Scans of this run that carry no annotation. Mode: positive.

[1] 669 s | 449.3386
123.041 2
127.032 5
141.057 2
165.073 3
169.082 2
183.108 3
219.146 1
241.183 1
263.166 2
290.227 3
291.179 5
299.224 1
308.096 2
309.322 2
319.394 5
329.214 2
345.246 2
347.305 2
361.221 2
377.159 1
387.232 3
389.141 12
390.167 2
391.196 7
392.269 1
393.260 2
403.395 2
405.190 5
407.255 4
413.343 4
414.498 2
417.412 1
431.286 31
432.229 6
433.298 3
449.341 100

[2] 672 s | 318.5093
94.123 65
99.095 15
113.047 16
155.175 33
157.108 86
166.194 17
206.202 23
233.794 67
237.843 48
267.250 17
300.199 100
301.142 100

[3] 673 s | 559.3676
241.091 10
253.154 8
269.042 7
295.185 6
309.223 8
311.266 9
353.305 6
357.210 14
367.196 7
369.161 9
371.267 13
401.051 7
415.129 16
427.154 9
429.245 13
442.388 6
471.307 11
474.433 18
482.691 7
483.329 10
484.346 7
485.301 12
499.253 40
500.285 6
501.366 20
503.300 28
515.273 10
517.350 7
523.378 12
527.299 12
528.891 10
529.955 6
540.862 32
541.471 100
542.410 55
550.328 8

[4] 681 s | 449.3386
169.209 4
187.160 4
207.112 13
225.198 4
277.178 8
290.087 7
291.206 11
293.334 7
295.102 5
309.201 4
329.223 6
335.267 9
337.194 8
345.048 7
349.321 7
351.124 5
361.441 9
364.163 7
365.146 6
373.367 6
375.121 7
377.284 5
387.282 7
389.368 24
391.254 23
393.182 6
403.400 4
405.203 7
406.090 5
407.232 8
413.341 16
414.234 10
417.430 5
431.316 100
432.377 23
433.273 5

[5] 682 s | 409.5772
108.102 7
109.086 100
110.106 2
138.173 2
348.725 6
351.232 2
373.308 1
390.713 3

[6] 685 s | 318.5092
77.083 6
96.110 17
99.116 23
111.134 100
124.068 14
125.143 14
157.121 43
169.127 17
184.212 6
215.141 7
217.097 7
233.105 7
235.159 13
243.163 14
245.193 9
246.164 9
258.204 10
258.942 7
260.200 9
267.820 10
271.339 10
272.255 9
283.173 7
300.274 37
301.263 72

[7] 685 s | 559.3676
90.883 2
95.089 2
97.938 2
106.906 2
121.106 2
127.937 2
180.956 2
181.085 3
264.739 2
274.162 3
296.028 2
304.099 3
351.713 2
354.885 2
367.116 2
377.189 2
447.152 8
447.216 3
503.215 100
507.966 2

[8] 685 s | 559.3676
239.199 4
241.114 2
251.805 3
253.231 5
255.169 4
313.248 2
321.138 3
341.262 5
367.253 4
369.306 5
371.288 5
399.363 3
411.322 3
427.143 2
429.336 6
443.266 2
447.372 5
465.440 3
469.483 5
471.283 9
476.967 3
483.311 7
485.455 6
487.004 3
499.134 17
500.010 3
501.297 10
503.347 100
504.321 5
514.926 3
523.511 3
524.260 5
527.322 5
529.165 3
541.414 38
542.424 23

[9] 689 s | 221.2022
109.145 14
111.133 5
113.090 3
121.041 3
123.052 4
135.114 4
136.106 4
137.145 5
145.182 4
161.159 16
161.987 4
163.194 12
165.206 10
177.227 5
179.182 11
185.220 3
193.248 14
203.224 100
204.164 5

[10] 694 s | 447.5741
104.071 9
105.078 3
128.083 8
147.100 100
148.103 6

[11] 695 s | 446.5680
104.071 8
105.077 3
128.082 8
146.094 2
147.099 100

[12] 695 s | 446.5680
104.081 8
128.093 11
147.086 100
148.109 2

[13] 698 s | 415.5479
115.070 100
116.079 1

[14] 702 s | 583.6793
219.225 15
285.069 8
323.230 13
325.252 10
339.215 23
353.296 8
381.303 7
395.367 15
423.196 10
425.196 8
441.520 8
451.385 8
453.416 29
455.305 19
456.285 8
469.348 7
485.305 14
493.549 14
495.330 24
498.659 13
501.460 10
505.430 9
508.608 9
509.370 19
523.266 60
524.438 27
525.462 86
539.065 24
539.792 7
547.215 54
548.361 16
551.529 22
553.264 24
555.493 9
565.333 100
566.336 50

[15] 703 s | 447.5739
104.071 9
105.077 3
128.082 8
147.099 100
148.103 9

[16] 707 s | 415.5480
115.031 100
116.027 1

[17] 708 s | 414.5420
114.103 4
115.056 100
301.304 1

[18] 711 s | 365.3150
290.268 100
291.013 4
305.178 4
347.219 14

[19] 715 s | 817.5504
219.146 8
575.309 2
576.317 58
614.345 1
631.065 4
632.374 100
633.025 2
688.375 27
799.539 1
800.732 2

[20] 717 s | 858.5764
244.879 11
277.158 12
481.525 15
546.264 16
560.271 17
593.126 12
601.599 23
661.483 12
665.200 11
670.477 12
673.661 17
720.572 18
721.634 26
729.936 20
739.834 19
757.146 37
773.004 45
776.662 25
777.381 12
781.676 100
784.539 21
798.355 53
799.486 19
800.393 37
801.303 12
802.589 16
812.680 23
814.482 22
815.952 16
820.157 30
822.665 17
827.689 11
833.006 14
840.236 95
841.180 37
842.656 15

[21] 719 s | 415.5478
115.077 100
116.049 1
415.550 79

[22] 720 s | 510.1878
163.061 2
237.080 100
238.081 34
239.077 81
311.100 2
313.097 4
357.066 1
461.133 2

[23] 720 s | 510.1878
237.082 11
238.065 5
239.066 11
313.088 2
461.081 100
461.767 2

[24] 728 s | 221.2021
113.097 7
124.161 5
125.039 5
136.136 10
159.155 7
163.150 21
165.138 18
175.036 18
179.209 15
193.139 9
203.203 100
204.169 5

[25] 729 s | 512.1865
237.155 8
238.125 4
239.015 15
240.051 3
241.183 5
311.144 1
327.201 4
427.047 1
451.746 2
452.434 5
453.442 2
454.427 2
462.135 10
463.129 100
464.317 2
468.015 1
470.488 1
477.299 2
480.389 1
493.540 1
495.395 18
503.607 1

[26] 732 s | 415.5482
115.074 100
116.033 1
327.165 1
397.279 2
398.296 1

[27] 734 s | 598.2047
107.053 2
133.087 2
147.066 6
149.046 23
163.061 21
167.056 3
181.072 4
221.086 6
225.043 3
226.907 1
237.081 85
239.095 2
241.039 3
253.075 25
255.233 2
281.052 55
297.046 2
299.063 39
311.100 12
313.080 2
318.271 1
326.971 4
327.095 100
341.019 16
344.977 6
351.674 1
355.071 8
359.030 11
371.068 1
399.969 1
401.108 2
415.039 34
429.090 7
503.109 7
539.508 1
575.577 1

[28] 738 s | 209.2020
111.149 2
113.133 4
123.138 1
124.161 5
133.141 1
135.173 3
137.160 1
138.176 1
139.120 11
149.083 20
151.020 7
152.141 14
153.158 3
165.128 1
167.095 17
177.178 1
191.168 48
192.140 8
209.205 100

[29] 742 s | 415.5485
115.036 100
255.176 1
327.180 1
355.063 1
357.173 2
397.207 5
398.284 2

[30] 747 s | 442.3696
197.166 4
222.120 4
253.150 4
258.260 5
270.232 8
283.206 4
285.048 6
295.757 10
296.980 4
311.152 10
312.236 8
313.224 10
316.188 9
336.348 5
353.288 4
355.165 6
357.036 25
358.146 5
361.038 4
369.197 17
382.282 32
383.254 24
384.239 15
385.286 12
395.917 4
397.003 6
398.116 4
399.219 17
400.904 4
406.326 8
407.285 12
410.380 10
424.328 100
425.380 66
426.218 4
433.785 9

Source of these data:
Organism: Homo sapiens
Instrument: LTQ Velos ETD
Preparation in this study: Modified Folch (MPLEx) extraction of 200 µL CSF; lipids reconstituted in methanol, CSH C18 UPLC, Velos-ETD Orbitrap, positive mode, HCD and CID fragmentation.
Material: cerebrospinal fluid
Clinical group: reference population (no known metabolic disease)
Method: lipidomics LC-MS/MS positive mode
Study: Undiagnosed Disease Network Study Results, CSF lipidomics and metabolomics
